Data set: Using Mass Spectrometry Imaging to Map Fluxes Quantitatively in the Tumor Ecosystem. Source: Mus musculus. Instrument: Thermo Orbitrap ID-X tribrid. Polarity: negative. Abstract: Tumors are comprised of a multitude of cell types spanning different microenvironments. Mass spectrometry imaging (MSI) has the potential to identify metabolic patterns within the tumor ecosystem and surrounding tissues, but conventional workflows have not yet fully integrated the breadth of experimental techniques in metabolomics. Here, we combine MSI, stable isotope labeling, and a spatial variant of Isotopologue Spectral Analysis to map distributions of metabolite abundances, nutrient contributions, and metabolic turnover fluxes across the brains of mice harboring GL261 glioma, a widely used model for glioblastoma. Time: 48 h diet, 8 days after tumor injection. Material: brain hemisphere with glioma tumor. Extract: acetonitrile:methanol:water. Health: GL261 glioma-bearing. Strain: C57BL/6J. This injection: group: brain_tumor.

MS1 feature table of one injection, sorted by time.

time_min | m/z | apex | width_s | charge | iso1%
2.65 | 537.203 | 1.1e4 | 14 | - | -
2.65 | 542.220 | 9.8e3 | 14 | - | -
2.65 | 331.127 | 7.5e3 | 14 | 1 | 26
2.65 | 269.100 | 6.5e3 | 11 | - | -
2.65 | 199.025 | 5.4e3 | 12 | - | -
2.65 | 93.019 | 4.1e3 | 16 | - | -
2.65 | 274.117 | 4.1e3 | 11 | 1 | 32
2.65 | 315.105 | 3.9e3 | 14 | - | -
2.65 | 834.534 | 3.3e3 | 20 | - | -
2.65 | 94.039 | 3.0e3 | 7 | - | -
2.65 | 555.171 | 2.8e3 | 11 | - | -
2.65 | 99.020 | 2.6e3 | 22 | - | -
2.65 | 320.122 | 2.5e3 | 9 | - | -
2.65 | 141.019 | 2.5e3 | 16 | - | -
2.65 | 447.046 | 2.4e3 | 18 | - | -
2.65 | 329.121 | 2.3e3 | 12 | - | -
2.65 | 138.020 | 2.2e3 | 50 | - | -
2.68 | 92.026 | 3.5e4 | 18 | - | -
2.68 | 312.095 | 3.0e4 | 16 | 1 | 14
2.68 | 271.107 | 2.4e4 | 14 | - | -
2.68 | 193.062 | 2.0e4 | 7 | - | -
2.68 | 190.052 | 1.6e4 | 7 | - | -
2.68 | 75.962 | 1.6e4 | 46 | - | -
2.68 | 317.112 | 1.3e4 | 14 | 1 | 34
2.68 | 326.111 | 1.3e4 | 14 | 1 | 19
2.68 | 108.040 | 1.2e4 | 11 | 1 | 10
2.68 | 534.188 | 1.1e4 | 11 | - | -
2.68 | 329.085 | 8.8e3 | 14 | 1 | 15
2.68 | 545.229 | 8.5e3 | 11 | 1 | 48
2.68 | 157.123 | 8.2e3 | 39 | - | -
2.68 | 272.110 | 7.9e3 | 12 | - | -
2.68 | 536.194 | 7.9e3 | 16 | - | -
2.68 | 75.009 | 7.5e3 | 9 | - | -
2.68 | 546.192 | 6.8e3 | 12 | 1 | 40
2.68 | 109.043 | 6.2e3 | 16 | - | -
2.68 | 191.056 | 5.9e3 | 7 | - | -
2.68 | 270.103 | 5.7e3 | 14 | - | -
2.68 | 155.002 | 5.2e3 | 37 | - | -
2.68 | 273.113 | 5.0e3 | 16 | - | -
2.68 | 117.929 | 5.0e3 | 26 | - | -
2.68 | 334.102 | 4.4e3 | 12 | 1 | 28
2.68 | 98.025 | 4.4e3 | 37 | - | -
2.68 | 541.175 | 4.0e3 | 11 | - | -
2.68 | 560.187 | 3.5e3 | 16 | 1 | 35
2.68 | 134.053 | 3.5e3 | 16 | - | -
2.68 | 171.139 | 3.2e3 | 90 | - | -
2.68 | 131.035 | 3.2e3 | 27 | - | -
2.68 | 316.108 | 3.1e3 | 14 | - | -
2.68 | 315.106 | 3.1e3 | 12 | - | -
2.68 | 130.087 | 2.6e3 | 24 | - | -
2.68 | 117.019 | 2.6e3 | 31 | - | -
2.68 | 199.170 | 2.6e3 | 69 | - | -
2.68 | 116.035 | 2.4e3 | 24 | - | -
2.68 | 134.055 | 2.2e3 | 20 | - | -
2.68 | 409.052 | 2.1e3 | 20 | - | -
2.68 | 134.064 | 2.0e3 | 14 | - | -
2.68 | 83.014 | 1.9e3 | 24 | - | -
2.71 | 154.947 | 1.9e4 | 29 | - | -
2.71 | 128.035 | 1.6e4 | 18 | - | -
2.71 | 99.009 | 1.2e4 | 26 | - | -
2.71 | 543.217 | 1.1e4 | 18 | - | -
2.71 | 537.197 | 9.6e3 | 18 | - | -
2.71 | 111.009 | 9.0e3 | 9 | - | -
2.71 | 175.025 | 8.3e3 | 12 | - | -
2.71 | 78.967 | 8.0e3 | 35 | - | -
2.71 | 288.072 | 7.3e3 | 20 | - | -
2.71 | 159.023 | 6.1e3 | 14 | - | -
2.71 | 404.035 | 5.9e3 | 18 | 1 | 27
2.71 | 121.041 | 5.2e3 | 42 | - | -
2.71 | 158.020 | 4.5e3 | 11 | - | -
2.71 | 143.108 | 4.4e3 | 42 | - | -
2.71 | 453.060 | 4.4e3 | 11 | 1 | 42
2.71 | 526.020 | 4.3e3 | 14 | - | -
2.71 | 161.009 | 4.0e3 | 14 | - | -
2.71 | 138.054 | 3.1e3 | 7 | - | -
2.71 | 134.036 | 3.0e3 | 11 | - | -
2.71 | 157.017 | 3.0e3 | 9 | - | -
2.71 | 197.040 | 3.0e3 | 14 | - | -
2.71 | 87.004 | 2.7e3 | 65 | - | -
2.71 | 173.009 | 2.7e3 | 20 | - | -
2.71 | 115.076 | 2.6e3 | 25 | - | -
2.71 | 95.025 | 2.3e3 | 14 | - | -
2.71 | 197.043 | 2.2e3 | 11 | - | -
2.71 | 143.035 | 2.1e3 | 14 | - | -
2.71 | 155.947 | 2.1e3 | 28 | - | -
2.71 | 549.201 | 2.0e3 | 12 | - | -
2.71 | 482.196 | 1.9e3 | 14 | - | -
2.74 | 112.052 | 2.5e4 | 27 | - | -
2.74 | 78.959 | 5.4e3 | 16 | - | -
2.74 | 357.089 | 3.8e3 | 9 | - | -
2.74 | 114.936 | 3.2e3 | 33 | - | -
2.74 | 161.045 | 3.2e3 | 29 | - | -
2.74 | 160.027 | 3.1e3 | 13 | - | -
2.74 | 132.929 | 3.1e3 | 18 | - | -
2.74 | 372.971 | 2.7e3 | 9 | - | -
2.74 | 154.087 | 2.3e3 | 119 | - | -
2.74 | 477.179 | 2.1e3 | 18 | - | -
2.74 | 173.957 | 1.9e3 | 24 | - | -
2.77 | 95.980 | 2.8e4 | 31 | 1 | 14
2.77 | 132.049 | 1.3e4 | 7 | - | -
